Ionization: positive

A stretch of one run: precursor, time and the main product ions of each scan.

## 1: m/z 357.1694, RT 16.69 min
83.058 6
103.078 5
109.103 6
146.030 6
162.031 5
165.093 6
168.080 4
175.139 6
181.026 5
189.112 5
195.127 5
239.035 6
246.058 5
247.166 5
268.297 4
268.315 7
277.191 9
283.171 4
295.021 5
299.209 5
323.155 6
338.340 5
355.155 100
355.193 7
355.240 6
355.311 26

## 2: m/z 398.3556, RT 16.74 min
118.082 7
130.068 5
137.093 6
139.034 5
175.027 5
175.102 5
177.112 5
180.113 4
195.068 5
241.210 6
250.072 6
250.995 5
270.961 5
303.960 5
345.090 5
355.150 9
355.163 8
356.157 15
357.146 100
357.184 12
357.210 12
358.154 15
359.140 20
373.216 5
375.156 25
379.357 5
383.120 5
384.173 5
396.116 5
396.302 6
396.319 10
396.393 5
396.433 6

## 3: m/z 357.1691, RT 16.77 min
89.060 7
133.099 8
142.938 25
160.942 9
179.140 6
203.052 6
205.105 7
210.999 6
221.137 7
289.065 7
297.316 8
317.211 6
329.901 6
355.154 100
355.180 44
355.221 5
355.282 15
355.308 12

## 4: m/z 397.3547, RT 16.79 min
157.085 4
179.051 4
190.902 3
355.150 4
356.166 3
357.149 100
357.190 12
358.150 19
375.165 6
395.168 4
397.358 31

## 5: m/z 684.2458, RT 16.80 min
149.050 15
167.054 16
167.061 17
167.070 12
204.152 12
225.043 26
226.043 25
239.097 70
264.269 22
264.275 20
265.252 23
282.278 45
282.314 12
283.281 26
285.007 22
299.061 36
300.287 20
301.060 12
310.305 18
355.069 47
355.151 40
356.069 13
357.146 81
359.031 100
360.028 28
373.124 18
373.132 20
375.159 18
429.085 90
430.091 29
431.088 21
496.274 15
664.462 15
666.647 25
667.644 12
681.557 12

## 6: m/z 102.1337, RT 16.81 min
75.098 100
78.889 39
90.907 32
98.954 48

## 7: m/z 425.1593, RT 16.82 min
98.028 3
151.093 3
242.925 3
355.151 5
357.057 5
357.146 100
357.191 11
358.149 18
358.172 6
358.257 5
359.142 12
375.157 17
385.173 3
398.169 12
417.204 7

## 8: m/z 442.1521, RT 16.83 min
105.080 3
107.968 4
139.916 3
150.960 3
171.100 4
172.093 3
199.992 4
206.043 4
210.179 3
225.095 4
271.158 3
277.122 4
312.225 3
348.310 3
355.157 6
356.266 3
357.009 3
357.113 3
357.148 100
357.839 3
358.150 23
358.422 3
359.143 8
373.091 5
373.121 53
374.116 6
374.132 9
375.105 3
375.122 5
375.172 11
376.158 6
385.179 5
393.151 4
398.178 13
405.201 3
414.151 5

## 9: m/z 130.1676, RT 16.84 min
100.003 16
121.965 100

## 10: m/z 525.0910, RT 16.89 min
148.973 5
216.142 5
233.088 6
255.982 5
286.802 7
298.348 19
304.138 5
313.030 6
319.803 7
327.193 7
327.210 16
344.137 5
357.115 7
357.143 100
357.170 33
357.228 5
358.149 14
361.108 5
361.812 5
362.794 6
369.011 6
375.159 5
387.135 11
389.095 20
399.795 28
400.789 6
435.813 8
438.850 5
477.832 7
478.836 8
495.837 39
496.831 20
496.845 14
522.587 15
522.605 19
523.574 7

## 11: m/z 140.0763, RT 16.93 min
93.046 27
93.934 14
96.029 16
96.042 31
98.072 8
100.084 17
110.962 15
111.118 8
112.086 15
114.088 13
115.973 8
116.972 100
121.035 28
135.959 26

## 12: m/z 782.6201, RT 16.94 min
109.096 6
178.121 7
184.074 100
185.077 11
186.080 6
250.932 8
286.890 32
287.881 14
287.925 9
288.879 34
288.908 8
289.881 7
290.871 17
290.906 7
292.872 9
311.898 7
338.876 7
350.256 7
350.275 6
437.815 6
597.146 8
599.503 73
599.557 8
600.502 7
643.175 7
646.671 7
654.664 7
657.193 7
663.702 8
681.222 10
697.703 7
703.606 8
733.662 7
734.663 12
735.611 8
736.651 14

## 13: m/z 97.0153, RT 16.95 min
71.952 88
74.945 64
77.960 76
87.002 94
92.952 55
94.959 100

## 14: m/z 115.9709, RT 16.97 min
72.935 33
72.937 46
73.940 15
73.953 19
74.937 36
75.028 18
87.934 19
88.955 15
90.952 18
91.941 19
92.947 55
92.957 41
93.957 15
94.943 77
95.010 22
100.007 42
102.951 26
104.955 19
105.038 100
105.046 29
106.048 27
107.002 19
108.949 14
112.972 68
114.040 17
115.968 15

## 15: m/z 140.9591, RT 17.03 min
72.941 17
78.999 12
83.931 63
84.962 36
90.947 53
97.011 16
98.000 15
98.009 14
99.947 13
101.938 25
102.949 11
102.990 16
111.980 11
112.052 14
112.961 14
113.963 37
115.917 18
115.978 16
116.972 39
117.935 19
117.956 14
118.003 16
118.944 100
118.957 24
119.953 70
120.956 12
127.973 16
128.939 15
129.956 15
129.990 14
131.974 39
131.992 19
132.954 17
133.989 14
134.951 20
136.954 84

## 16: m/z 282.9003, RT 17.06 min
113.963 24
131.981 19
148.993 21
153.946 14
167.979 13
175.078 14
192.863 15
194.134 15
204.930 13
208.883 51
209.891 28
216.887 17
218.948 14
224.878 30
224.895 26
225.990 15
226.902 17
230.997 13
231.902 100
232.888 17
233.917 14
234.880 20
236.874 39
242.977 13
243.075 13
244.909 15
247.903 14
249.912 47
254.887 50
254.905 28
259.894 58
260.892 24
261.894 23
268.932 13
275.881 18
275.933 18

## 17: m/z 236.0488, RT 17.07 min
97.013 17
100.968 24
113.965 17
125.004 34
126.109 16
130.976 17
133.065 17
134.962 16
135.986 18
141.983 18
152.996 50
153.956 64
155.975 35
162.095 25
164.959 19
169.946 26
170.996 17
171.965 31
176.109 17
176.984 100
177.050 16
177.991 25
187.964 18
189.879 44
191.037 19
193.034 47
193.985 17
194.994 33
197.924 21
205.975 25
207.052 20
207.882 19
212.993 17
214.901 17
224.930 16
225.891 19

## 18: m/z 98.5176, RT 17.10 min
72.936 25
87.003 100
88.953 14
90.951 60
93.955 15
94.010 26
96.006 29
97.010 35

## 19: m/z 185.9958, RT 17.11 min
71.929 15
72.936 23
90.949 13
102.957 15
103.952 14
107.953 16
114.065 17
114.955 41
115.963 22
116.952 14
116.972 63
117.969 14
118.967 24
118.981 41
130.978 27
130.988 13
132.997 14
134.964 28
135.970 26
136.950 50
138.967 13
143.963 15
146.973 17
147.969 13
148.963 100
149.070 18
150.956 13
151.955 22
152.972 13
158.980 16
159.030 17
159.968 18
161.967 17
171.999 16
176.983 20
179.981 14

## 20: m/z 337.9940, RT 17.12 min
84.938 7
177.981 17
197.909 10
213.884 10
215.903 18
216.864 25
218.868 8
225.881 8
226.893 22
227.906 9
232.858 18
233.918 9
236.883 10
244.861 16
245.878 7
253.878 12
254.885 12
266.882 11
266.894 8
271.845 16
272.856 100
273.859 16
273.887 12
274.852 46
276.873 14
288.878 8
291.852 7
295.869 8
295.913 9
296.934 9
298.868 13
300.865 16
303.885 7
314.900 9
315.885 9
327.867 8

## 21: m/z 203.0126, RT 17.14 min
84.955 13
84.962 13
90.950 59
99.947 14
102.959 12
102.974 13
104.964 12
107.913 13
113.964 22
114.985 19
116.972 18
118.940 21
118.978 35
128.955 13
131.972 100
132.977 32
136.954 65
141.958 21
146.956 18
148.974 26
148.979 27
150.955 22
151.006 18
151.964 13
152.975 25
152.985 13
154.961 16
156.995 14
158.978 19
159.970 73
160.969 19
162.969 53
176.985 53
177.956 23
189.034 14
194.991 17

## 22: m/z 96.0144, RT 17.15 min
86.955 47
87.004 100
92.098 19

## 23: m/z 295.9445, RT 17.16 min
101.071 23
102.949 21
113.962 25
115.963 21
131.973 26
153.051 23
194.971 32
195.038 21
196.891 21
196.932 23
198.946 24
206.891 23
209.884 61
212.877 39
224.905 24
226.898 76
231.915 23
232.902 27
240.872 23
241.089 25
245.919 22
247.934 25
247.966 21
248.945 25
250.877 24
253.882 100
253.900 29
261.859 22
266.900 22
269.914 36
275.925 25
276.872 26
278.868 22
287.954 21
292.908 25
293.905 29

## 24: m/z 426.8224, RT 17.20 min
197.889 25
200.892 21
208.883 19
215.899 45
226.894 65
233.865 15
254.891 30
255.879 27
268.899 15
269.874 18
286.820 19
287.832 26
288.984 20
301.808 71
302.813 15
304.824 44
309.841 25
314.819 31
314.860 16
322.827 23
330.807 50
331.814 22
336.801 67
337.838 17
338.805 17
346.824 23
354.815 100
355.814 28
356.812 16
368.385 15
369.808 24
375.328 15
383.800 21
385.808 21
388.789 17
401.811 31

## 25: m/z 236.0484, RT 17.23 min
100.968 15
106.991 7
114.987 10
117.951 10
118.943 9
125.002 10
130.964 6
132.982 5
132.995 11
135.941 14
136.952 14
143.010 6
148.987 8
149.972 5
153.957 19
154.956 5
158.974 27
158.991 7
165.977 6
166.945 6
176.963 6
176.984 100
177.986 23
178.004 9
178.999 17
184.927 5
193.026 10
193.991 10
194.998 20
195.016 12
195.994 9
196.988 5
200.003 11
204.004 6
208.878 6
215.903 15

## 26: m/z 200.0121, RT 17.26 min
88.932 19
88.968 33
89.962 16
90.948 31
97.969 16
100.964 21
113.964 58
114.965 14
114.985 27
114.990 22
117.945 20
117.958 13
120.960 15
130.970 15
131.974 74
132.970 22
132.994 14
134.974 23
136.954 24
141.959 49
141.977 14
144.963 17
147.963 15
148.960 23
148.974 78
148.989 48
149.983 18
154.958 15
155.975 20
159.969 100
162.967 40
176.985 46
177.985 19
178.967 16
180.983 19
194.993 12

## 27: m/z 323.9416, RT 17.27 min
166.951 28
180.887 64
180.927 35
196.964 26
197.891 57
197.909 32
198.905 24
202.901 25
213.890 25
215.902 59
216.903 43
224.928 48
226.872 28
226.892 100
226.904 48
230.881 26
230.906 30
237.923 25
239.918 25
244.868 30
251.885 39
252.865 34
252.891 50
253.875 44
254.883 25
258.877 53
258.924 50
259.899 36
274.851 26
276.348 30
280.859 40
280.909 25
282.880 87
296.941 43
300.863 31
321.393 37

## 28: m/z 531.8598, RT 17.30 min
208.883 29
215.896 16
226.890 28
226.900 30
226.911 18
251.883 21
282.878 26
301.803 17
303.833 18
309.905 15
314.813 21
318.789 25
319.820 15
328.815 35
330.817 31
331.827 15
336.801 100
347.836 16
350.809 17
354.813 93
355.812 18
356.808 20
361.815 24
379.837 19
381.785 19
381.803 35
428.861 15
444.810 16
468.789 21
471.791 21
489.807 60
490.818 30
494.802 17
503.834 18
507.824 38
521.873 17

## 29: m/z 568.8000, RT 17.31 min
269.902 20
287.831 24
301.809 42
303.829 52
304.841 26
314.823 34
314.849 23
326.814 37
330.810 37
330.824 30
336.806 100
337.803 36
338.851 24
352.809 31
353.826 20
354.814 78
365.822 27
379.807 20
381.798 61
387.752 30
424.793 25
440.843 30
451.735 21
458.878 25
466.788 27
469.725 29
469.741 20
480.717 22
482.724 21
487.727 23
489.816 24
497.753 21
498.720 21
511.715 24
512.744 20
559.637 20

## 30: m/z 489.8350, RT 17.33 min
176.979 48
212.915 38
215.905 100
224.898 41
226.886 86
254.906 38
257.943 48
273.849 38
276.857 37
286.851 45
295.124 46
304.916 49
314.826 45
321.937 41
324.857 38
332.875 62
336.836 39
353.958 42
369.220 42
373.805 49
375.838 39
376.961 41
381.792 96
381.804 69
386.800 39
402.859 38
405.771 56
407.040 41
410.823 39
427.169 48
427.817 65
433.760 42
437.469 38
447.795 38
462.899 44
471.798 66

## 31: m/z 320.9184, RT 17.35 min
181.881 7
195.899 6
197.892 29
198.898 32
208.883 16
211.915 8
213.901 11
214.892 6
215.898 28
217.907 10
221.917 9
224.899 13
225.886 8
225.897 7
226.894 100
226.916 11
228.900 6
231.896 10
233.904 9
236.872 16
250.898 6
251.887 9
253.880 24
253.913 6
254.888 62
255.887 9
256.884 17
256.932 7
257.956 6
270.884 9
280.866 13
282.875 8
282.907 6
293.897 10
298.875 9
301.810 7

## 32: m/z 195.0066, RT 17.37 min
105.073 12
107.048 44
107.058 9
107.130 4
108.055 10
118.906 6
125.001 9
132.963 10
135.045 100
135.913 5
135.947 10
135.958 7
136.047 10
140.951 12
145.980 8
150.113 11
154.972 15
155.972 9
165.038 7
166.939 8
168.039 4
168.975 10
179.069 10
179.891 7
180.894 8
182.986 8
188.929 13
191.990 9

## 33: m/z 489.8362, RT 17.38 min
192.910 38
215.897 42
238.053 48
257.807 38
257.874 33
270.876 33
281.101 34
291.838 33
298.874 53
299.821 41
299.861 40
301.812 100
301.833 33
302.808 44
312.814 36
317.827 34
320.828 45
330.808 91
336.804 43
341.833 33
343.808 35
354.809 37
393.737 64
400.151 42
401.822 38
411.130 38
422.808 34
422.824 38
426.806 37
428.804 42
438.818 36
448.779 59
448.791 57
471.796 53
487.801 64
489.834 51

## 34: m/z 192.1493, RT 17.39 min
77.879 6
86.952 7
90.906 6
95.058 12
96.068 11
102.136 7
105.080 11
105.961 11
107.049 28
108.058 10
118.039 9
121.967 8
121.975 8
123.944 10
123.964 17
126.140 5
131.004 8
133.066 29
133.928 9
135.045 100
152.820 5
155.901 9
170.201 7
184.965 8
188.963 8

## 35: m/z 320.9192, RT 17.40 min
180.889 21
196.881 8
197.889 13
197.898 10
198.898 10
208.885 22
209.882 7
215.903 60
224.879 7
224.895 15
225.886 9
226.894 100
226.925 8
227.891 9
227.902 9
244.901 11
252.888 6
253.874 12
253.892 14
254.889 62
254.907 13
255.888 16
256.890 14
264.903 8
270.876 11
274.846 12
274.895 7
278.921 6
280.863 10
280.879 14
280.901 7
281.906 6
295.891 6
295.917 6
296.935 7
298.876 13

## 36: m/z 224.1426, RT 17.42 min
77.038 18
81.034 12
88.040 8
91.054 45
92.058 6
93.069 43
94.071 6
102.945 6
111.966 6
119.047 14
121.064 27
121.074 5
122.066 7
129.997 5
130.017 6
131.971 4
132.960 7
135.047 6
148.962 4
148.973 6
148.988 5
155.972 4
161.968 12
165.056 100
165.081 6
166.062 6
177.960 7
177.989 5
180.981 6
194.997 5
196.934 4
202.862 4
203.038 7
203.936 7
216.919 6
221.921 4

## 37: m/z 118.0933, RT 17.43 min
77.063 12
81.074 22
89.941 12
90.947 17
96.086 27
99.946 15
100.943 21
102.057 14
107.012 11
113.965 100
113.982 27

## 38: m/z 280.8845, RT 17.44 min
90.950 8
95.003 9
118.942 17
121.028 11
132.993 13
135.944 43
136.953 56
148.971 7
148.991 11
149.023 100
149.988 8
150.033 7
153.956 71
153.968 15
154.952 8
154.964 16
160.974 7
160.990 12
162.965 10
163.975 10
176.984 28
177.985 26
178.982 10
179.000 47
179.015 13
195.998 19
197.911 8
201.002 11
205.018 26
208.882 10
219.055 15
226.893 7
237.032 10
238.055 17
279.092 92
279.116 9

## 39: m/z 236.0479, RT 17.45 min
79.055 7
86.953 7
104.964 7
106.940 8
106.989 12
107.950 7
116.947 7
118.948 19
125.004 32
132.995 10
133.948 7
135.945 8
136.952 18
137.007 9
140.023 8
148.988 15
152.997 11
153.933 7
153.953 22
153.967 7
154.951 8
154.972 7
160.971 13
162.968 15
169.985 8
175.979 13
176.983 100
177.002 22
177.032 7
177.177 8
177.980 15
178.997 7
193.063 7
194.997 21
210.963 7
221.891 8

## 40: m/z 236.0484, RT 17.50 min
89.964 20
90.948 7
105.933 8
106.962 8
113.062 7
117.929 7
124.999 16
129.977 9
132.966 7
135.945 13
136.079 9
136.850 8
136.959 10
146.960 8
146.976 14
148.992 27
150.984 7
153.963 9
154.962 12
159.995 7
162.970 11
164.943 10
175.017 10
175.988 12
176.982 100
177.005 20
177.989 17
178.970 19
187.969 8
190.986 11
193.027 10
194.994 37
195.008 11
195.973 8
203.006 8
212.114 8
